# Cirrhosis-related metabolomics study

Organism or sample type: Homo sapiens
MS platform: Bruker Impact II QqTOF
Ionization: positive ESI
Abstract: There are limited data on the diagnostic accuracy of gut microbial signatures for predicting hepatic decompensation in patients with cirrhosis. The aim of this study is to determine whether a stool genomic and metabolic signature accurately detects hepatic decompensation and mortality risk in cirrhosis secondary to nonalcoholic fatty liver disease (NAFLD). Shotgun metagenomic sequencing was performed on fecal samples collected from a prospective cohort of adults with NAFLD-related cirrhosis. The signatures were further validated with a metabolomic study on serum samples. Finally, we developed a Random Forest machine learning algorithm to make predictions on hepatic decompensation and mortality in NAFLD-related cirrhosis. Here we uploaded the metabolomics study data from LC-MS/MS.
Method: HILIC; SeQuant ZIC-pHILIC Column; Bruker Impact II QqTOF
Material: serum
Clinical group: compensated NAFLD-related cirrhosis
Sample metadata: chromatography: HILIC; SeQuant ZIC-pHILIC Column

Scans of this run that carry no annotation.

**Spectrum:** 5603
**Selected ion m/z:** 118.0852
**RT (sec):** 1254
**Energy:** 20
Ion m/z    I(rel)
---------------------
118.0855   100.0

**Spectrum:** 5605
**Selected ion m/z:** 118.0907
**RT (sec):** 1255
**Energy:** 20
Ion m/z    I(rel)
---------------------
118.0849   100.0

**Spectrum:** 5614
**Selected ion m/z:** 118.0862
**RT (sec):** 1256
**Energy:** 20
Ion m/z    I(rel)
---------------------
118.0859   100.0

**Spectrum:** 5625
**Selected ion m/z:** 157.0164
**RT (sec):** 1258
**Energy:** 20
Ion m/z    I(rel)
---------------------
98.9760    100.0

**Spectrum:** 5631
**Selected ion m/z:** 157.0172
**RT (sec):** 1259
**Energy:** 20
Ion m/z    I(rel)
---------------------
98.9761    100.0

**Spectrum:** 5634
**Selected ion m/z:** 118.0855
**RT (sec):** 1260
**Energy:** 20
Ion m/z    I(rel)
---------------------
118.0856   100.0

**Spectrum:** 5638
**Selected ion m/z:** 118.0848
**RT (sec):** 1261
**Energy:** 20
Ion m/z    I(rel)
---------------------
118.0858   100.0

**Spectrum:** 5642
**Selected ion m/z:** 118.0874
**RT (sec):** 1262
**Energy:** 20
Ion m/z    I(rel)
---------------------
118.0858   100.0

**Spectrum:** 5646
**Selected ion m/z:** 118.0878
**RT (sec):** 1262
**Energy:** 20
Ion m/z    I(rel)
---------------------
118.0857   100.0

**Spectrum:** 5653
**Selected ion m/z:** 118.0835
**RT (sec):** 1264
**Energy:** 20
Ion m/z    I(rel)
---------------------
118.0858   100.0

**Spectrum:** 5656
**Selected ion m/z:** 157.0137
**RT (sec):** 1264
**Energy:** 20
Ion m/z    I(rel)
---------------------
98.9756    100.0

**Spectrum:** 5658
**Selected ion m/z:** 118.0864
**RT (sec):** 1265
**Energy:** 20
Ion m/z    I(rel)
---------------------
118.0858   100.0

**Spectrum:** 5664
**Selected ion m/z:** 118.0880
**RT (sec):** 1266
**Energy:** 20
Ion m/z    I(rel)
---------------------
118.0853   100.0

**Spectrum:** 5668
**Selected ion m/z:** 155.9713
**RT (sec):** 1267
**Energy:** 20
Ion m/z    I(rel)
---------------------
98.9768    100.0

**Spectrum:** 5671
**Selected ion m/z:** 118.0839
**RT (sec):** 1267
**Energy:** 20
Ion m/z    I(rel)
---------------------
118.0862   100.0

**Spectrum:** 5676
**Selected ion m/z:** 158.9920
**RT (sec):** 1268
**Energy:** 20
Ion m/z    I(rel)
---------------------
98.9766    100.0

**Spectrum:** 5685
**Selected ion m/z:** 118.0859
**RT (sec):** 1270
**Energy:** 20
Ion m/z    I(rel)
---------------------
118.0855   100.0

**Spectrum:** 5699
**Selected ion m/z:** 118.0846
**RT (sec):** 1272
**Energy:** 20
Ion m/z    I(rel)
---------------------
118.0849   100.0

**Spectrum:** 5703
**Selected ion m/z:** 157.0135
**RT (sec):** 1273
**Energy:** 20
Ion m/z    I(rel)
---------------------
98.9759    100.0

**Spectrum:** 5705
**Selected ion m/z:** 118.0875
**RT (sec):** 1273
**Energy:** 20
Ion m/z    I(rel)
---------------------
118.0854   100.0

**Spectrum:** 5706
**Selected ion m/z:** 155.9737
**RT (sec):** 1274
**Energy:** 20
Ion m/z    I(rel)
---------------------
98.9752    100.0

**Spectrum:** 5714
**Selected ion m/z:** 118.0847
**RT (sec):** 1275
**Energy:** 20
Ion m/z    I(rel)
---------------------
118.0857   100.0

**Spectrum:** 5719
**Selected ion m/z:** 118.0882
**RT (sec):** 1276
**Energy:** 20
Ion m/z    I(rel)
---------------------
118.0852   100.0

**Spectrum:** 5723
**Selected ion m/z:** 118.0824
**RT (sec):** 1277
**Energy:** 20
Ion m/z    I(rel)
---------------------
118.0855   100.0

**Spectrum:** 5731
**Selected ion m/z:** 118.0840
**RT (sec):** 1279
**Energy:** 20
Ion m/z    I(rel)
---------------------
118.0852   100.0

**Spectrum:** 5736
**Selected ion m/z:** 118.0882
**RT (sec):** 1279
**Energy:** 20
Ion m/z    I(rel)
---------------------
118.0860   100.0

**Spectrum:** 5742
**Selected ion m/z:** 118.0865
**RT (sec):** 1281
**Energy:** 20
Ion m/z    I(rel)
---------------------
118.0861   100.0

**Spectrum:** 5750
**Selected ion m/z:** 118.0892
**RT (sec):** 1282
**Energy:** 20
Ion m/z    I(rel)
---------------------
118.0860   100.0

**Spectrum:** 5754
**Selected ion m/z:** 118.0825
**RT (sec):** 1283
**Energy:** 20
Ion m/z    I(rel)
---------------------
118.0861   100.0

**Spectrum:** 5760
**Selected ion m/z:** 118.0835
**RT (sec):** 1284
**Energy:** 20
Ion m/z    I(rel)
---------------------
118.0861   100.0
